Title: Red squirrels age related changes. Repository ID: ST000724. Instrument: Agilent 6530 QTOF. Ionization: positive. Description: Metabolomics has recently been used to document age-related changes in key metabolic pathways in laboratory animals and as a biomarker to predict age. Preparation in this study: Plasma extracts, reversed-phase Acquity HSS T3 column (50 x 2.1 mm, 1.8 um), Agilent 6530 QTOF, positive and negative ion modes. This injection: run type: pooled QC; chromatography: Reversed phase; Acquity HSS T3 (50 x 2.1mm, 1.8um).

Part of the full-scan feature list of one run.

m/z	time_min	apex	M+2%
742.541	24.84	1.3e4	-
796.063	24.84	3.5e3	-
433.267	24.84	2.5e3	-
795.057	24.85	2.9e3	-
792.055	24.86	7.5e3	21
759.603	24.86	5.3e3	-
801.049	24.86	4.0e3	-
750.544	24.86	8.5e3	-
818.605	24.87	1.2e4	-
766.573	24.88	6.9e3	-
771.572	24.91	4.7e3	-
776.561	24.91	2.9e3	-
788.043	24.91	2.7e3	-
788.548	24.92	9.2e3	-
781.058	24.92	5.1e3	-
801.563	24.92	3.1e3	-
339.183	24.93	9.4e3	41
407.759	24.93	5.1e3	-
790.560	24.93	4.2e3	-
718.541	24.93	3.9e3	16
702.548	24.93	2.8e3	17
758.577	24.94	7.3e3	-
591.262	24.94	5.7e3	13
421.265	24.94	4.9e3	-
726.544	24.94	4.3e3	20
802.568	24.94	4.1e3	-
805.067	24.94	3.7e3	-
813.599	24.95	5.1e3	-
844.552	24.95	3.5e3	-
391.779	24.95	2.4e3	-
808.065	24.95	2.4e3	-
145.954	24.96	9.6e3	-
99.969	24.96	8.1e3	-
819.583	24.96	5.8e3	-
733.620	24.96	5.4e3	-
820.071	24.96	3.8e3	-
825.572	24.96	3.2e3	-
734.614	24.96	3.2e3	-
850.559	24.96	2.4e3	-
817.061	24.96	6.7e3	-
797.068	24.96	3.5e3	-
826.053	24.96	3.3e3	-
142.990	24.96	2.7e3	-
159.982	24.96	2.6e3	-
738.543	24.97	3.2e3	34
182.970	24.97	3.1e3	-
169.983	24.97	2.9e3	-
416.780	24.98	1.1e4	-
506.361	24.98	8.1e3	9
748.586	24.98	7.5e3	-
425.768	24.98	5.9e3	-
834.075	24.98	5.4e3	-
619.294	24.98	4.1e3	-
444.763	24.98	3.0e3	-
841.574	24.98	2.6e3	-
837.073	24.98	2.4e3	-
446.769	24.98	2.3e3	-
853.567	24.99	6.0e3	-
173.961	24.99	3.7e3	-
101.965	24.99	3.2e3	-
838.604	25.00	5.4e3	-
445.763	25.00	4.4e3	-
756.584	25.00	4.3e3	-
385.166	25.00	2.7e3	-
863.053	25.00	2.4e3	-
140.995	25.01	6.5e3	-
767.598	25.01	4.7e3	-
127.957	25.01	4.6e3	-
815.559	25.01	4.2e3	-
752.559	25.01	9.6e3	21
141.959	25.01	7.8e3	-
860.609	25.01	4.2e3	-
809.068	25.01	3.8e3	-
116.986	25.01	2.7e3	-
801.595	25.01	2.6e3	-
750.554	25.01	2.4e3	-
822.597	25.02	9.1e3	32
820.584	25.02	8.5e3	-
504.345	25.02	6.1e3	-
806.071	25.02	4.1e3	-
821.077	25.03	3.5e3	44
434.768	25.03	2.4e3	-
433.766	25.03	2.4e3	-
818.069	25.04	7.1e3	-
829.573	25.04	6.9e3	-
826.557	25.04	4.1e3	-
361.168	25.04	2.7e3	48
839.061	25.05	3.6e3	-
768.554	25.11	9.8e3	-
815.060	25.21	6.7e3	-
798.084	25.21	2.6e3	-
785.050	25.21	2.5e3	-
798.598	25.21	1.2e4	-
726.545	25.21	9.6e3	-
766.537	25.21	6.1e3	-
421.764	25.22	5.9e3	-
420.765	25.22	4.1e3	-
826.572	25.22	2.9e3	-
748.539	25.22	2.3e3	-
506.361	25.23	1.2e4	7
782.596	25.23	1.1e4	-
818.073	25.23	5.5e3	-
422.764	25.23	3.0e3	-
720.591	25.24	9.6e3	11
424.777	25.24	6.4e3	-
830.580	25.24	5.2e3	-
766.555	25.24	4.6e3	-
434.274	25.24	3.6e3	-
804.579	25.24	3.3e3	-
821.076	25.24	3.2e3	-
840.616	25.24	3.2e3	-
437.786	25.25	5.1e3	-
834.083	25.25	3.2e3	-
742.573	25.25	3.0e3	-
840.068	25.25	2.8e3	-
337.168	25.26	6.6e3	-
745.580	25.26	6.4e3	-
771.626	25.26	4.2e3	-
802.596	25.26	3.7e3	-
829.574	25.26	2.4e3	-
848.606	25.27	3.5e3	-
795.597	25.27	3.5e3	-
799.584	25.28	5.5e3	-
827.569	25.28	4.6e3	-
800.068	25.28	4.3e3	-
803.078	25.28	3.3e3	-
758.597	25.29	1.3e4	46
822.084	25.29	5.2e3	-
492.346	25.29	3.2e3	-
810.065	25.29	2.5e3	-
433.770	25.29	2.5e3	-
406.777	25.30	8.9e3	-
819.078	25.30	5.5e3	-
780.579	25.30	5.3e3	-
339.174	25.30	3.8e3	-
888.531	25.30	2.5e3	-
532.377	25.31	3.5e3	17
823.076	25.31	2.8e3	-
832.078	25.31	2.3e3	-
429.371	25.31	4.8e3	-
421.769	25.31	3.4e3	-
716.558	25.31	2.3e3	-
404.780	25.33	5.4e3	-
182.971	25.33	4.6e3	-
866.547	25.33	2.7e3	65
876.560	25.33	2.5e3	-
825.071	25.33	2.4e3	-
645.309	25.33	2.3e3	-
840.587	25.34	9.4e3	-
842.599	25.34	6.9e3	-
782.580	25.34	6.4e3	-
780.566	25.34	4.3e3	-
804.572	25.34	2.9e3	-
798.068	25.34	2.7e3	-
801.076	25.34	2.6e3	-
414.768	25.34	2.5e3	-
155.004	25.35	2.9e3	-
113.976	25.36	3.0e3	-
176.953	25.36	2.7e3	-
383.755	25.36	5.3e3	-
827.603	25.36	3.1e3	-
407.760	25.36	2.9e3	-
909.543	25.36	2.6e3	-
798.564	25.37	1.3e4	-
431.784	25.37	5.0e3	-
870.590	25.37	3.6e3	39
603.301	25.37	2.6e3	-
393.280	25.38	3.6e3	-
401.767	25.38	3.3e3	-
850.603	25.40	2.5e3	-
914.546	25.40	2.5e3	-
799.082	25.41	2.9e3	-
811.072	25.41	2.6e3	-
428.787	25.41	2.3e3	-
399.295	25.41	7.9e3	-
805.093	25.41	4.5e3	-
808.089	25.41	3.1e3	-
435.272	25.42	3.4e3	-
896.565	25.42	2.6e3	-
832.086	25.43	9.2e3	-
363.182	25.43	4.6e3	-
435.769	25.43	3.2e3	-
826.083	25.43	3.1e3	-
843.588	25.45	6.4e3	-
433.772	25.45	3.7e3	-
437.783	25.46	1.1e4	-
426.787	25.46	5.7e3	-
434.772	25.46	5.3e3	-
620.297	25.46	3.0e3	-
852.573	25.46	2.8e3	-
816.592	25.46	1.3e4	-
437.786	25.46	9.5e3	-
847.088	25.46	3.6e3	-
416.778	25.46	2.3e3	-
447.282	25.48	3.5e3	-
831.586	25.49	1.0e4	-
833.085	25.49	2.8e3	-
841.079	25.50	4.2e3	-
639.495	25.51	5.6e3	16
802.058	25.51	3.3e3	-
